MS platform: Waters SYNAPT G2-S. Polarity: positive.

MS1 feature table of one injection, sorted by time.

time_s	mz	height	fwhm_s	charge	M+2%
1304	198.157	2.4e2	12	-	-
1304	463.236	2.3e2	6	-	-
1305	815.107	2.5e2	12	-	-
1306	314.876	2.3e2	6	-	-
1306	787.076	3.0e2	4	-	-
1306	274.174	2.5e2	7	-	-
1306	445.536	3.8e2	2	-	-
1307	320.567	2.3e2	5	-	-
1307	335.337	2.2e2	8	-	-
1308	337.279	4.2e2	2	-	-
1308	308.700	2.8e2	3	-	-
1308	571.447	2.8e2	2	-	-
1308	514.400	2.1e2	4	-	-
1308	503.306	3.8e2	3	-	-
1308	291.218	2.7e2	3	-	-
1308	791.079	2.5e2	4	-	-
1308	782.090	4.2e2	3	-	-
1308	849.062	3.1e2	7	-	-
1308	124.022	3.0e2	5	-	-
1308	195.119	2.1e2	12	-	-
1309	504.416	2.6e2	8	-	-
1309	828.030	2.8e2	5	-	-
1309	771.106	3.5e2	9	-	-
1309	351.896	3.3e2	2	-	-
1309	808.084	3.0e2	2	-	-
1309	812.074	2.7e2	3	-	-
1309	503.275	2.2e2	2	-	-
1310	908.193	4.3e2	2	1	-
1310	290.880	3.4e2	2	-	-
1310	783.086	2.6e2	9	-	-
1310	891.074	2.3e2	3	1	-
1310	325.205	3.9e2	2	-	-
1310	829.089	3.5e2	1	2	-
1310	171.108	3.4e2	1	-	-
1310	567.317	2.1e2	4	-	-
1310	387.314	3.9e2	3	-	-
1310	428.027	2.2e2	9	-	-
1311	320.233	3.3e2	2	-	-
1311	283.210	2.4e2	3	-	-
1311	283.213	2.8e2	2	-	-
1311	840.079	2.7e2	1	-	-
1311	331.708	2.2e2	13	-	-
1311	816.101	3.5e2	2	-	-
1311	424.355	2.4e2	2	-	-
1312	330.245	3.8e2	3	-	-
1312	424.535	3.6e2	3	-	-
1312	387.310	2.9e2	4	-	-
1312	854.112	2.9e2	2	-	-
1312	514.286	2.8e2	3	-	-
1312	305.887	2.4e2	6	-	-
1312	746.546	4.1e2	7	-	-
1312	909.196	4.0e2	1	-	-
1312	615.478	3.0e2	2	-	-
1312	338.353	2.6e2	4	-	-
1312	295.218	2.2e2	4	-	-
1312	790.565	2.2e2	4	-	-
1313	833.100	3.0e2	12	-	-
1313	828.040	2.3e2	3	-	-
1313	849.049	2.6e2	2	-	-
1313	320.566	2.2e2	3	-	-
1313	447.262	2.1e2	4	-	-
1313	800.096	3.1e2	2	-	-
1313	909.183	2.6e2	2	-	-
1313	477.253	2.3e2	3	-	-
1313	790.572	2.3e2	1	-	-
1313	438.368	2.2e2	1	-	-
1314	149.057	3.6e2	3	-	-
1314	504.414	2.2e2	12	-	-
1314	661.377	4.1e2	2	-	-
1314	908.173	3.1e2	2	-	-
1314	874.102	2.7e2	3	-	-
1314	487.354	2.4e2	2	-	-
1314	443.324	2.2e2	3	-	-
1314	805.521	2.1e2	2	-	-
1314	330.250	2.0e2	2	-	-
1315	129.100	3.4e2	2	-	-
1315	504.315	2.5e2	9	-	-
1315	278.541	2.1e2	2	3	-
1316	746.548	3.7e2	3	-	-
1316	283.210	2.6e2	2	-	-
1316	448.245	2.4e2	7	-	-
1316	799.099	2.1e2	3	-	-
1316	546.387	2.5e2	8	-	-
1316	335.331	2.2e2	2	-	-
1316	309.321	2.8e2	3	-	-
1316	571.454	2.1e2	2	-	-
1316	812.122	4.3e2	3	-	-
1316	702.529	2.4e2	6	-	-
1316	290.885	4.2e2	8	-	-
1316	807.055	2.4e2	11	-	-
1316	414.948	2.1e2	3	-	-
1316	309.317	2.0e2	4	-	-
1317	305.888	3.1e2	5	-	-
1317	337.098	2.6e2	5	-	-
1317	314.876	4.0e2	2	-	-
1317	815.107	2.2e2	4	-	-
1318	526.427	3.6e2	5	-	-
1318	853.136	2.7e2	5	-	-
1318	139.121	2.0e2	5	-	-
1318	333.327	3.4e2	4	-	-
1318	820.135	3.3e2	6	-	-
1318	443.322	2.8e2	2	-	-
1318	615.468	2.7e2	6	-	-
1318	330.251	2.5e2	2	-	-
1318	352.234	2.4e2	4	-	-
1318	678.463	2.1e2	14	-	-
1320	848.068	3.1e2	4	-	-
1320	299.337	3.0e2	12	-	-
1320	533.250	2.5e2	3	-	-
1320	702.510	2.4e2	4	-	-
1320	171.146	2.2e2	6	-	-
1320	283.209	2.1e2	2	3	-
1321	874.095	2.2e2	2	-	-
1321	257.962	2.1e2	7	-	-
1321	502.362	3.4e2	3	-	-
1321	414.944	3.2e2	6	-	-
1321	854.120	2.9e2	6	-	-
1321	828.031	2.1e2	8	-	-
1321	299.333	3.4e2	7	-	-
1321	320.235	3.4e2	3	-	-
1321	492.268	3.0e2	1	1	-
1321	402.349	2.2e2	13	-	-
1321	820.143	2.0e2	5	-	-
1321	661.298	3.7e2	2	1	-
1321	304.207	3.6e2	5	-	-
1321	337.280	2.6e2	6	-	-
1321	514.391	2.4e2	3	-	-
1322	305.886	2.6e2	5	3	-
1322	271.268	2.4e2	9	-	-
1322	634.438	3.0e2	7	-	-
1322	333.327	2.7e2	4	-	-
1322	314.874	2.5e2	4	-	-
1322	493.312	2.4e2	7	-	-
1322	782.075	2.4e2	2	-	-
1322	338.357	2.2e2	1	-	-
1322	661.305	3.8e2	3	1	-
1322	330.248	3.2e2	5	-	-
1322	180.974	3.0e2	1	-	-
1322	386.739	2.2e2	10	-	-
1322	291.218	3.8e2	3	-	-
1322	438.368	2.8e2	5	-	-
1322	456.252	2.7e2	1	-	-
1322	505.317	2.1e2	4	-	-
1323	299.337	3.1e2	2	-	-
1323	570.436	2.3e2	1	-	-
1323	240.983	3.3e2	7	-	-
1323	504.316	3.2e2	1	-	-
1323	325.350	3.2e2	3	-	-
1323	343.224	2.3e2	6	-	-
1323	575.269	2.1e2	2	-	-
1323	820.142	2.9e2	1	-	-
1323	483.396	2.1e2	3	-	-
1323	571.447	3.7e2	1	-	-
1323	816.095	2.7e2	2	-	-
1323	195.119	2.1e2	6	-	-
1324	514.398	4.0e2	9	-	-
1324	811.109	3.9e2	2	-	-
1324	463.293	3.3e2	1	-	-
1324	546.384	3.2e2	2	-	-
1324	420.963	2.1e2	2	-	-
1324	527.426	3.2e2	2	-	-
1324	369.236	2.7e2	14	-	-
1324	283.213	2.5e2	3	-	-
1324	347.175	2.1e2	2	-	-
1324	458.340	2.9e2	7	-	-
1324	874.107	2.5e2	5	-	-
1324	257.961	2.3e2	3	-	-
1324	659.505	2.2e2	2	-	-
1324	806.040	3.3e2	2	-	-
1324	180.976	3.0e2	7	-	-
1324	782.086	3.0e2	11	-	-
1324	503.418	2.9e2	2	-	-
1324	769.097	2.7e2	3	-	-
1324	104.990	2.5e2	3	-	-
1324	890.071	2.2e2	6	-	-
1325	790.092	3.6e2	2	-	-
1325	330.245	3.6e2	3	-	-
1325	590.411	3.2e2	4	-	-
1325	678.471	2.7e2	3	-	-
1326	504.308	2.1e2	4	-	-
1326	338.354	3.2e2	4	-	-
1326	99.977	2.6e2	6	-	-
1326	271.196	2.3e2	3	-	-
1326	286.331	2.1e2	9	-	-
1326	659.496	2.8e2	13	-	-
1326	832.088	2.9e2	3	-	-
1326	505.260	2.0e2	1	-	-
1326	325.351	4.0e2	2	-	-
1326	634.431	2.9e2	2	-	-
1327	320.566	2.4e2	2	-	-
1327	438.370	4.0e2	2	-	-
1327	283.209	3.2e2	2	-	-
1327	161.057	2.7e2	10	-	-
1327	853.118	2.4e2	5	-	-
1327	502.362	3.5e2	10	-	-
1327	139.121	3.0e2	3	-	-
1327	330.246	2.9e2	3	-	-
1327	812.121	2.5e2	4	-	-
1327	543.301	2.4e2	7	-	-
1328	270.310	3.8e2	3	-	-
